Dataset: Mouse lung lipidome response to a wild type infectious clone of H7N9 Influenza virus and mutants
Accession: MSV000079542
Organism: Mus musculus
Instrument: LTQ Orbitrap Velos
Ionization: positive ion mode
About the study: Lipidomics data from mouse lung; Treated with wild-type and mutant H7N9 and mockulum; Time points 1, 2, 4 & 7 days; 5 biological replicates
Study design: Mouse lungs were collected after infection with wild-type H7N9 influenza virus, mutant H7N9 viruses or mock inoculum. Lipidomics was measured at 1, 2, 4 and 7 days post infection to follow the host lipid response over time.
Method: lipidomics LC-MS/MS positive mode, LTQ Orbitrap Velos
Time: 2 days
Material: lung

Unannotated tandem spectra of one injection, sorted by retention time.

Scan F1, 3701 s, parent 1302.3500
m/z	Intensity
1301.4718	49.3
1302.4344	100.0

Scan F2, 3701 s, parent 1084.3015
m/z	Intensity
341.1948	24.7
343.0609	29.5
355.0162	40.3
356.4382	27.9
371.2104	28.5
372.1227	27.5
373.2051	30.6
429.1876	36.7
445.1074	30.4
461.4169	41.2
481.4024	25.3
507.3789	24.1
603.6562	26.2
802.6841	29.1
835.7319	29.3
836.8190	25.6
900.1636	42.3
949.6848	24.8
1026.0544	74.0
1037.1379	36.2
1067.9928	99.9
1068.8989	100.0

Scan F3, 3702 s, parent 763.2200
m/z	Intensity
184.0563	100.0
185.0422	6.2
281.0858	7.5
282.0475	8.5
283.0683	17.0
284.0645	9.5
285.0715	4.5
342.1566	2.3
343.1378	2.9
344.1267	2.6
358.0843	2.7
430.1706	3.4
431.1272	6.6
432.1417	7.7
433.1624	7.4
434.1283	3.7
505.1953	7.7
506.2000	14.5
507.1878	12.1
508.1354	14.2
663.5287	3.7
746.0437	3.1

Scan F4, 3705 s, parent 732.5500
m/z	Intensity
184.0009	100.0
364.2092	19.1
365.2460	5.0
366.2189	2.4
369.3246	5.0
392.2641	9.1
393.3095	6.0
394.4006	3.5
420.3177	6.0
435.3709	3.7
591.5776	33.4
599.5604	2.7
714.6414	10.6
715.6172	7.8

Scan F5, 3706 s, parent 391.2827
m/z	Intensity
71.0974	11.5
113.0770	29.6
148.9693	96.1
166.9662	18.4
261.0069	20.8
279.0814	100.0
373.2961	11.8

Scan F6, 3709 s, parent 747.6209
m/z	Intensity
183.9933	78.5
184.9944	14.5
605.6071	7.6
606.5884	100.0
649.5300	3.9
704.4806	7.1
729.6859	5.8
730.5496	2.0
747.6316	18.7

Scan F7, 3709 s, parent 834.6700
m/z	Intensity
446.3383	3.4
649.5448	6.3
652.6605	4.7
747.5358	4.1
774.6029	10.5
775.6672	11.1
776.6533	100.0
777.3617	3.5

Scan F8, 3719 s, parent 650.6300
m/z	Intensity
587.5621	2.5
590.3419	2.6
594.4041	12.7
605.4910	9.9
614.6428	3.5
632.6918	100.0
633.6321	6.4

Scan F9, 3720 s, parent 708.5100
m/z	Intensity
184.0723	18.1
185.0761	4.3
186.0748	2.1
407.3142	2.3
408.3148	2.9
409.3228	2.7
439.2032	5.8
495.2643	70.7
551.3265	100.0
603.5245	2.5
607.3887	57.5
663.4513	10.6

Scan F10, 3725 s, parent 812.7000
m/z	Intensity
183.9745	59.8
185.1357	3.8
207.9786	4.7
605.6385	6.9
627.5419	92.4
628.4669	3.7
632.7054	17.7
650.6782	4.3
671.7262	15.2
714.7705	2.0
725.6158	6.8
752.6115	11.9
753.6444	39.5
754.6462	9.8
794.7043	100.0
795.7626	15.0

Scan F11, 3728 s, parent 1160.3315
m/z	Intensity
266.9221	12.8
281.0222	26.0
340.9469	17.7
355.0240	61.1
371.1633	12.2
415.1078	4.7
429.0738	67.5
445.1982	11.1
503.0962	27.3
577.0588	11.6
873.4261	4.1
998.0153	3.8
998.8955	8.0
1025.0359	3.9
1057.6707	4.1
1099.9343	8.8
1110.4265	22.8
1111.3362	100.0
1125.1798	49.4
1128.2750	4.5
1142.1249	16.2
1143.1852	6.8

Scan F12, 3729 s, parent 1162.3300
m/z	Intensity
266.9893	4.6
281.0121	11.0
282.1073	3.1
340.9981	10.6
341.9839	3.0
343.0073	4.5
355.0845	27.1
356.0129	15.0
357.1105	10.7
371.1370	6.5
372.0874	3.0
429.0708	37.7
430.0638	19.7
431.0632	14.1
445.1457	5.3
503.0614	16.7
504.1147	7.9
505.2490	8.2
1111.3757	3.3
1112.1632	10.5
1113.2828	100.0
1127.2607	44.0

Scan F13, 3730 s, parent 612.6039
m/z	Intensity
264.2072	100.0
264.9959	3.8
355.0545	2.2
357.0347	3.9
366.3309	4.9
595.6746	2.2

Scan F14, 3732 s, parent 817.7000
m/z	Intensity
184.0420	100.0
185.0058	22.4
186.0300	10.2
757.7070	3.8
758.6748	5.1
798.8916	7.1
799.7762	15.2
817.7090	12.8

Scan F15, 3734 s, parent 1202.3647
m/z	Intensity
286.2543	50.8
389.3771	57.3
503.1692	32.3
576.2334	29.7
603.4436	29.0
617.5522	30.1
738.1063	42.6
780.5565	44.2
803.6989	35.3
809.9912	39.0
837.9495	32.4
880.8353	85.3
948.7151	47.9
963.8203	79.5
970.7029	53.6
1059.3153	74.6
1077.2465	90.5
1102.9010	59.9
1140.9893	52.1
1142.9486	100.0
1144.5425	99.7
1186.4127	30.6

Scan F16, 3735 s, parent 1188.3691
m/z	Intensity
267.0339	10.8
267.9468	5.7
281.0696	25.6
281.8976	9.9
325.0064	7.2
341.1371	23.8
342.0077	30.3
355.0674	70.3
356.1096	49.7
371.2039	12.0
429.1018	100.0
430.0745	71.4
445.1129	17.6
503.1813	27.6
504.1389	30.1
577.2882	10.7
652.2037	9.1
756.4309	5.3
1036.1230	7.4
1111.4308	10.5
1112.2593	49.1
1126.3207	30.9

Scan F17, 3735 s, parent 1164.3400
m/z	Intensity
281.1687	6.0
341.0958	11.4
342.1448	8.4
343.1838	8.8
355.1116	20.4
356.1388	18.1
357.1090	22.9
358.1769	5.0
429.1272	25.8
430.1818	13.6
431.2089	34.2
432.2101	12.2
445.2267	9.6
504.2471	6.3
505.2866	6.8
506.1758	5.2
507.2625	8.5
578.5685	8.2
1114.3391	18.0
1115.3153	100.0
1129.3652	33.4
1132.1238	5.1

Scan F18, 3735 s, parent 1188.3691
m/z	Intensity
250.9602	4.1
266.9205	18.1
280.9649	19.8
295.1216	2.8
324.9476	6.0
327.0170	5.9
340.9370	29.7
341.7031	2.3
354.9985	76.3
369.1085	4.3
370.9777	14.1
414.9970	3.6
429.0623	100.0
445.1713	12.7
503.0900	35.3
518.9857	3.7
577.1790	7.9
651.2242	5.3
1110.0946	6.0
1111.3069	27.7
1125.1367	24.7
1125.7439	2.2

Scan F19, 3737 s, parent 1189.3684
m/z	Intensity
267.0878	33.3
281.0561	28.1
326.9144	15.7
341.1434	23.8
342.8887	38.8
355.0796	48.3
356.0713	68.7
357.1395	46.8
358.0660	21.6
371.0710	27.3
415.0589	15.3
429.1214	72.9
430.2612	84.8
431.1807	71.6
432.1101	11.5
446.1851	19.5
503.2654	20.3
505.2660	22.6
506.2015	11.8
1112.8224	14.4
1114.2670	100.0
1128.3767	87.4

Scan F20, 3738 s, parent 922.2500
m/z	Intensity
207.0049	8.2
236.9963	100.0
266.8844	2.8
281.1402	3.9
311.0415	14.3
341.0547	7.1
355.0304	11.0
371.0272	10.4
385.0763	9.7
429.1357	13.9
445.1852	8.1
459.1750	7.0
503.2093	3.4
519.0909	4.9
533.1664	7.6
607.2942	9.0
837.6752	3.4
890.4384	2.8
903.9005	4.7
904.8987	2.3

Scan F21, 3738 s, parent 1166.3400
m/z	Intensity
281.0036	0.6
283.1064	0.8
355.1462	0.5
356.0269	0.5
356.9617	1.3
358.0411	1.1
429.0024	0.6
430.1481	0.6
431.1508	1.5
432.1091	1.5
433.1008	1.3
505.1274	1.0
1067.9771	0.6
1101.2036	0.6
1116.5981	1.8
1117.3163	8.8
1131.3567	3.8
1148.1166	0.9
1166.3361	100.0

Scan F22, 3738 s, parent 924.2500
m/z	Intensity
207.1105	7.1
223.0780	4.3
237.0272	100.0
238.0072	48.2
239.0869	35.9
281.0723	6.9
311.1622	7.0
355.1462	10.6
356.1983	10.0
357.1571	6.6
371.1649	7.0
373.1071	11.3
385.2332	5.2
429.1880	7.2
445.1778	5.2
459.2428	5.6
521.2728	6.3
534.1920	4.9
784.6852	7.1
865.7634	4.3
905.9717	4.3
906.8533	5.4

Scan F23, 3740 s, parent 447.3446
m/z	Intensity
85.1031	17.5
99.0786	14.9
141.0731	69.7
148.9696	5.9
289.0661	100.0
307.1356	30.7
431.0163	5.1

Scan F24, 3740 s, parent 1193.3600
m/z	Intensity
281.2781	28.4
282.0792	22.4
343.1435	30.8
355.0669	59.5
356.2216	28.0
357.1979	71.7
358.1087	32.9
372.3358	21.0
417.0933	20.2
429.1887	58.4
430.1945	61.5
431.1651	68.5
432.1357	57.5
448.1545	36.3
506.5493	34.4
750.8767	21.9
823.6945	20.9
835.8956	45.6
906.1357	23.9
1116.2252	78.1
1130.3778	100.0
1174.9763	52.2

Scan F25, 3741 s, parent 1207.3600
m/z	Intensity
360.2477	35.2
555.4174	33.9
591.3403	24.4
598.5225	21.2
599.8479	21.1
641.7070	16.0
735.6564	29.7
757.5057	65.3
805.6012	16.8
909.3563	21.1
951.7876	30.4
964.0533	24.4
991.7404	24.3
1061.0436	24.7
1097.7258	26.6
1120.2084	59.6
1133.1426	36.4
1143.1305	25.4
1147.1802	25.2
1162.8291	23.3
1189.6986	100.0
1190.3236	67.5

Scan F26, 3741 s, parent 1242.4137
m/z	Intensity
368.4171	34.5
447.5162	26.3
513.5886	37.0
575.5101	26.7
625.4677	29.8
637.0338	42.7
679.6289	30.3
795.7158	35.0
838.8745	32.5
885.2877	43.5
938.7250	33.6
1085.0565	35.5
1108.4818	45.9
1128.2816	25.7
1131.1283	37.0
1156.2335	40.4
1169.1200	55.7
1197.9353	69.6
1199.5164	38.3
1201.0077	28.0
1207.3336	28.1
1225.2026	100.0

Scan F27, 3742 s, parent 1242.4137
m/z	Intensity
561.5429	16.4
585.7046	17.9
586.6276	17.3
638.6379	21.7
756.7050	13.8
809.8644	20.5
834.8188	15.5
836.8649	20.7
890.6572	14.4
904.8890	20.9
926.7136	25.0
1095.9219	14.2
1100.9069	20.8
1112.0303	24.3
1128.9773	16.9
1136.2770	23.7
1181.8683	18.9
1197.0698	14.2
1206.5786	44.7
1210.9264	35.3
1224.2489	100.0
1225.2567	37.7

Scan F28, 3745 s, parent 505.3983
m/z	Intensity
151.1392	4.7
223.0668	9.2
281.0276	33.3
282.0872	20.3
283.0294	38.2
300.9767	5.3
343.0822	6.4
391.4188	5.1
417.1105	20.8
421.4415	4.9
431.4600	6.0
442.3093	8.0
443.4669	4.9
445.3906	10.2
447.2794	14.9
448.3961	8.2
459.5424	16.8
460.3334	29.1
469.3927	15.4
487.4198	100.0
488.3209	31.0
497.0057	7.1

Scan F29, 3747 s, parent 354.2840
m/z	Intensity
103.0760	100.0
175.0819	74.4
267.0060	8.0
336.2956	8.2
337.2539	33.3

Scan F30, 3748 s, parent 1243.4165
m/z	Intensity
611.4414	33.6
622.5813	40.4
739.9393	45.4
770.6764	33.7
812.0261	36.9
835.7749	48.6
836.4495	35.8
839.2815	33.9
866.8810	78.3
878.8236	39.2
880.2158	35.0
949.8602	52.2
973.6298	35.2
996.0562	43.7
1013.1207	39.8
1053.1644	32.1
1125.9685	51.1
1131.0914	42.4
1137.8918	62.7
1157.3762	75.6
1184.5435	47.5
1227.2983	100.0

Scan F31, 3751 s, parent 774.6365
m/z	Intensity
184.0220	100.0
185.0209	3.2
385.2828	2.3
390.2739	8.4
518.4521	9.2
536.4513	5.6
551.5357	4.5
633.6370	89.6
650.6541	9.8
651.6810	2.0
714.6808	2.3
731.5480	24.9
756.7266	12.4
774.6338	16.7

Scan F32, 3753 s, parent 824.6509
m/z	Intensity
184.0028	77.1
639.5972	2.3
641.6143	4.7
644.6465	4.7
662.6455	2.1
682.7629	2.5
683.6202	100.0
684.2592	4.2
764.6555	30.0
765.6099	40.6
766.7051	2.6
780.6514	2.1
781.7604	2.0
806.7111	6.0
807.7620	3.1

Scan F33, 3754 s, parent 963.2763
m/z	Intensity
361.2531	6.2
504.4823	5.9
523.6849	5.7
577.4879	6.4
602.6129	100.0
603.5739	41.0
604.4978	7.2
624.1593	5.9
643.6548	5.9
678.5477	5.1
863.8108	6.1
876.0527	5.2
879.9847	6.0
899.9530	10.7
902.9330	9.0
903.8005	8.1
904.6952	11.9
905.7291	4.9
926.9012	6.4
927.8737	14.3
944.8569	76.7
945.8438	93.5

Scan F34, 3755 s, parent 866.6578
m/z	Intensity
183.9584	100.0
184.9086	2.2
524.4254	3.4
609.5017	2.8
610.6744	3.5
659.6769	3.4
681.6003	39.1
683.7588	2.1
725.8567	4.7
779.6514	4.8
781.7491	4.5
784.6180	15.9
785.7567	2.8
806.6306	2.8
807.6565	13.1
808.6982	9.0
816.9409	2.0
848.0729	3.2
848.7828	9.9
849.5991	3.9

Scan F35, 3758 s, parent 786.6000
m/z	Intensity
183.9824	100.0
185.0134	3.6
390.2637	7.4
391.2545	7.7
392.2788	10.0
393.3162	6.0
394.3724	4.1
395.3366	2.5
396.3316	2.2
524.4473	2.1
601.5443	9.5
602.5481	3.4
603.5601	3.5
645.6318	50.0
725.6091	5.0
726.5547	41.6
727.5436	25.3
728.6294	2.5
743.5541	2.8
767.7611	6.8
768.7036	18.3

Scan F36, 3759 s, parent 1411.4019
m/z	Intensity
579.6777	30.4
641.6314	21.3
689.5557	30.3
706.6174	43.6
761.5637	44.4
785.6925	34.3
874.5680	33.8
967.5504	17.5
981.9084	33.1
1151.8257	43.1
1196.0038	100.0
1206.6547	39.4
1239.3690	26.2
1280.2725	97.5
1314.0317	54.2
1352.0231	60.9
1366.2523	28.0
1368.9833	74.2
1376.8043	22.1
1394.3563	29.2

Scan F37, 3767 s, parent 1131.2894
m/z	Intensity
267.0361	28.3
281.0872	18.2
281.9562	13.9
283.0604	13.8
325.0164	22.0
341.0927	50.3
342.0683	33.0
343.0965	12.3
355.0710	92.8
356.1958	42.1
357.1237	42.3
371.1265	100.0
372.1544	38.2
373.2188	41.7
429.1266	42.5
430.0411	33.2
431.0371	27.3
445.1104	39.2
446.1569	34.3
447.2023	39.6
519.2435	16.5
1114.1721	12.5

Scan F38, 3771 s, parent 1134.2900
m/z	Intensity
267.0005	28.2
269.0620	25.2
281.0989	47.8
282.0964	24.5
341.1477	31.8
342.1027	40.5
342.9704	38.4
355.0611	67.8
356.1181	64.0
357.1242	100.0
358.1225	23.4
371.0978	45.8
372.1712	65.2
373.2555	78.5
374.1997	27.4
429.1463	42.1
430.1368	36.4
431.1137	62.6
445.1827	57.6
446.1994	42.7
447.1636	79.1
448.1012	23.1

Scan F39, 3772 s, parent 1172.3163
m/z	Intensity
523.5152	47.9
651.7549	45.4
707.6793	47.3
740.6552	46.8
783.5696	38.6
811.7047	64.6
835.7666	63.9
874.6199	58.3
889.6360	39.2
901.8696	46.6
914.8499	64.2
921.6881	40.9
927.8938	58.7
964.3435	43.7
1088.8230	57.3
1092.3396	39.0
1111.2548	37.7
1113.4640	82.8
1116.4764	45.7
1127.7850	99.5
1155.1603	100.0
1155.9741	85.9

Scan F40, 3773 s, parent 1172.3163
m/z	Intensity
646.5928	9.2
659.6875	10.1
690.8769	9.9
739.8888	8.9
778.7146	9.0
838.0027	14.8
838.7272	18.6
881.8015	13.5
914.9700	12.4
981.1353	13.4
1032.8767	14.7
1040.7500	11.6
1042.0638	9.8
1054.7488	9.9
1078.4890	15.6
1112.2688	40.0
1113.8125	11.7
1126.7820	100.0
1127.9491	11.2
1136.2930	9.4
1154.1389	35.0
1155.5367	18.3

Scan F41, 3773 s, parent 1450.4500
m/z	Intensity
600.6938	23.5
601.7302	35.4
615.5123	12.6
849.6924	46.9
851.6902	19.1
870.8809	42.8
877.6517	27.8
1112.9841	48.9
1350.5549	40.9
1390.3357	100.0
1432.9271	42.6

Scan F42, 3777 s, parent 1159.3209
m/z	Intensity
341.0027	45.8
341.9941	27.2
355.1014	100.0
356.0126	28.4
371.1262	71.2
372.1458	32.9
446.1808	45.2
519.2244	31.4
535.7709	27.3
748.4503	26.6
809.8275	44.4
813.9333	32.5
816.0417	26.0
835.7522	50.7
945.5479	37.2
982.3026	35.7
1053.0533	23.0
1095.9971	23.0
1101.5427	35.4
1112.5988	29.8
1115.6467	37.0
1141.1500	53.6

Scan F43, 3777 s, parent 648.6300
m/z	Intensity
95.0855	40.5
97.1011	51.2
100.1117	100.0
109.1007	69.9
111.1154	37.9
138.8937	29.8
184.0713	37.3
209.1055	33.8
262.2528	61.0
264.2672	66.5
335.9136	31.7
342.3023	31.1
351.0263	32.5
358.8665	31.8
377.0691	29.4
451.3735	32.3
452.7109	34.2
476.3187	33.5
572.7883	38.9
588.7997	30.8
610.7688	32.4
630.6097	51.5

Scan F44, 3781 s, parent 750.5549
m/z	Intensity
146.9813	5.3
184.0725	41.2
185.0762	8.9
186.0768	3.4
327.0771	5.6
453.2176	23.3
579.3578	63.2
626.5821	20.0
705.4979	100.0

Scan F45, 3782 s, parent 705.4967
m/z	Intensity
184.0725	5.4
327.0771	34.0
453.2177	76.6
579.3579	100.0
705.4979	66.7

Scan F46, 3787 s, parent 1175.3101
m/z	Intensity
666.6365	22.4
728.4781	18.3
734.8654	17.0
759.1440	21.9
809.7455	16.4
810.7128	42.4
840.7401	32.8
843.9884	20.9
853.0906	20.2
928.9456	17.9
958.8955	20.0
1035.8937	23.1
1044.0669	25.1
1045.7305	19.4
1080.2434	33.0
1089.9642	42.5
1096.9829	19.7
1101.1624	34.7
1115.8323	18.7
1116.9146	25.9
1157.1903	100.0
1158.0403	44.1

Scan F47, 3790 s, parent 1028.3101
m/z	Intensity
149.0434	2.6
163.0597	3.4
207.0679	2.4
223.0628	9.8
225.0447	2.5
237.0781	100.0
238.0784	23.8
239.0752	13.5
311.0977	3.7

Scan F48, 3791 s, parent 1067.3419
m/z	Intensity
417.4690	19.3
428.2490	14.3
430.4685	23.7
635.5803	17.7
757.6550	100.0
758.7018	54.0
759.7405	31.2
784.5000	9.1
785.6571	31.1
786.7942	17.4
809.0878	9.9
835.4218	9.0
836.7760	17.4
855.7560	8.8
968.0608	12.7
979.9921	11.4
1007.0502	11.6
1008.0397	20.7
1011.6665	93.5
1049.0262	48.5
1050.0594	26.6
1050.8398	10.0

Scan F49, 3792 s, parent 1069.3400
m/z	Intensity
243.9439	26.5
409.2398	39.8
418.4644	36.9
419.3713	40.7
443.2354	27.8
445.4388	59.2
486.5121	36.4
495.3695	49.0
691.3489	31.1
741.6132	27.7
762.4249	29.7
786.5636	63.0
788.7058	31.3
790.9285	27.9
879.8672	61.0
938.3424	38.4
967.2769	37.6
981.9354	30.1
1010.1143	27.5
1012.6395	54.5
1014.8352	30.1
1052.0505	100.0

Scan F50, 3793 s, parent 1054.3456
m/z	Intensity
311.2020	10.5
355.1630	13.0
770.9019	15.4
773.5968	12.2
797.3579	18.8
823.7061	12.5
835.8541	11.0
836.9385	13.7
839.8354	10.7
849.8895	17.7
976.7352	47.2
977.4491	100.0
985.5732	10.1
990.3235	14.4
993.9928	14.8
994.7794	10.5
995.8699	10.4
996.9766	12.2
998.0933	11.6
1036.1260	69.4
1037.1178	25.8
1038.4674	10.1

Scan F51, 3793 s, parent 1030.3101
m/z	Intensity
134.0339	2.3
149.0461	3.1
223.0621	4.4
237.0780	100.0
238.0786	39.3
239.0749	45.3
240.0757	6.9
261.0525	2.7
342.0174	2.6
347.9133	2.4
425.2938	3.0
510.1590	3.6
656.8881	3.2
702.4197	2.5
955.3846	2.5

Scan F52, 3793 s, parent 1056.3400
m/z	Intensity
251.0084	8.2
429.3097	12.4
562.5549	9.9
599.6017	11.1
649.7780	22.2
651.5315	13.5
683.0997	11.8
732.5149	8.2
758.7358	14.8
782.4740	7.7
825.5593	15.4
827.6448	10.5
846.0769	12.5
874.8878	7.5
979.2797	100.0
994.8099	8.2
996.8544	10.8
1007.7040	10.1
1012.1058	7.7
1021.1427	8.3
1038.0146	42.3
1038.9542	39.2

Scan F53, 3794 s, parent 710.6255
m/z	Intensity
409.4084	9.0
410.3575	21.0
411.4190	16.7
412.3250	3.0
413.3391	3.7
436.4084	4.9
437.3493	12.4
438.4508	34.0
439.3624	26.0
464.4258	2.5
465.4744	3.4
549.4908	9.1
575.6013	3.7
576.5477	18.0
577.5223	56.6
609.5665	3.4
647.5626	8.2
664.5046	12.0
665.4708	100.0
666.4142	2.9
692.6638	6.0
693.6134	17.0

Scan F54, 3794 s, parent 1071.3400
m/z	Intensity
281.0648	75.3
340.9733	25.4
342.2756	34.4
355.1343	69.7
371.1261	38.2
429.1346	38.1
430.1624	56.2
445.0243	66.6
446.1097	67.3
652.0435	20.1
716.5466	18.9
727.9678	22.3
764.6467	18.1
787.5342	24.1
815.6318	35.0
950.7194	18.2
986.8677	19.4
1011.9087	33.8
1013.9430	20.7
1028.0890	23.0
1052.9987	100.0
1054.0209	70.1

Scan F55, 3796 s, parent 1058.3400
m/z	Intensity
357.1670	33.2
508.2822	34.3
651.7665	62.2
652.7102	77.3
687.5799	29.3
688.4365	37.3
747.6891	34.2
798.2627	34.4
854.7806	46.3
870.0541	31.2
884.1407	31.9
953.9497	29.0
957.8007	31.6
962.6337	51.5
963.3755	54.9
981.5092	85.0
995.9514	40.7
998.3127	40.8
1009.4249	41.7
1013.0626	33.8
1040.1069	100.0
1040.9504	38.0

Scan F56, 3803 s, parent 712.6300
m/z	Intensity
269.2942	8.6
409.3979	7.1
410.4624	11.7
411.3663	11.8
412.4428	14.0
413.3893	11.0
425.4172	94.1
426.4964	100.0
431.3695	21.5
437.5014	8.4
438.4956	8.3
566.6748	16.2
588.7101	11.8
597.5878	25.1
607.6545	10.9
614.6198	7.7
625.7027	15.8
649.6428	7.4
666.7095	9.1
667.5702	28.0
694.6643	55.1
695.6788	12.0

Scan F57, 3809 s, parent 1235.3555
m/z	Intensity
264.7778	32.0
309.3396	54.2
429.1766	34.5
430.1812	100.0
545.5276	30.0
617.4666	28.6
630.5414	54.6
635.2103	25.4
817.5472	43.7
897.3981	97.8
931.9353	77.0
992.3567	39.6
998.8243	52.3
1013.9810	41.3
1042.5474	28.4
1082.3903	32.2
1110.9005	32.4
1180.8870	47.5
1185.6448	25.4
1199.9636	26.1
1218.1129	31.7
1219.1797	47.3

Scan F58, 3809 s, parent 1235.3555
m/z	Intensity
371.1714	30.6
415.1127	48.5
430.4255	28.0
503.0916	30.4
577.3249	28.7
784.7921	36.1
831.7014	37.2
842.6858	51.9
899.4581	35.3
908.9294	47.2
910.0602	57.6
915.9722	65.4
933.6925	49.3
969.7626	46.8
1176.0527	30.8
1179.8191	43.0
1186.2617	100.0
1193.1104	41.1
1200.3901	40.4
1202.9929	32.7
1207.9182	69.7
1217.4514	46.7

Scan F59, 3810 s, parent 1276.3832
m/z	Intensity
623.0699	38.8
637.4330	30.8
730.7994	55.5
759.4894	35.6
784.7864	81.6
791.5409	32.2
794.9576	46.3
882.2373	80.1
908.6406	30.0
970.9586	49.9
993.5376	55.4
1035.7640	30.1
1052.1776	36.4
1071.6628	31.5
1117.1510	62.1
1161.9954	60.8
1162.9838	48.0
1216.8853	83.4
1232.1173	47.3
1234.8657	100.0
1242.0503	71.7
1259.8022	66.3

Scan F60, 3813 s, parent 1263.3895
m/z	Intensity
265.0086	26.4
282.2863	62.5
283.1341	28.4
341.1351	37.3
342.0881	26.4
355.1318	93.9
356.3716	56.3
357.1863	28.2
429.1199	100.0
430.2395	60.9
431.0673	34.0
446.2509	23.7
447.2018	36.9
503.1288	52.1
504.0619	64.1
505.2559	71.7
578.1848	42.3
957.9021	24.9
1158.3884	34.2
1179.8879	23.0
1187.3473	99.9
1201.2435	49.2

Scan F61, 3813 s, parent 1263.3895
m/z	Intensity
266.9009	36.0
281.0699	26.4
281.9677	26.5
324.8832	15.1
341.9943	21.9
355.0547	100.0
356.1287	42.0
371.1638	25.4
429.0736	98.0
430.0402	33.8
503.0949	33.7
504.0953	61.5
610.6223	18.7
769.4707	15.3
1098.2349	15.3
1133.1801	18.0
1141.0006	19.5
1185.5615	51.6
1186.2982	23.1
1199.4843	25.8
1200.2640	24.4
1245.1792	21.6

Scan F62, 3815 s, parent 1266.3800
m/z	Intensity
284.1866	38.0
340.9866	29.4
344.0334	41.1
355.0607	100.0
356.0402	26.8
357.1883	78.2
358.1039	26.0
418.2078	27.1
429.1830	32.2
430.1254	41.8
430.9627	77.9
432.0861	40.7
505.1078	27.0
506.2732	62.9
802.1078	33.2
851.7487	27.5
1014.7122	47.0
1173.2618	33.3
1189.3951	60.5
1202.7389	29.5
1203.4008	64.5
1249.1288	70.9

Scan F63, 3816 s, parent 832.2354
m/z	Intensity
147.0652	5.5
149.0445	92.0
167.0550	22.6
184.0728	14.8
221.0838	86.4
225.0423	51.4
239.0944	44.7
266.9983	14.1
281.0506	71.0
285.0090	93.4
299.0611	98.5
300.0616	6.3
324.9859	5.9
326.9651	8.9
341.0172	31.8
344.9757	38.0
355.0692	100.0
356.0696	8.2
359.0279	51.0
400.9841	22.9
415.0359	17.2
418.9945	14.3
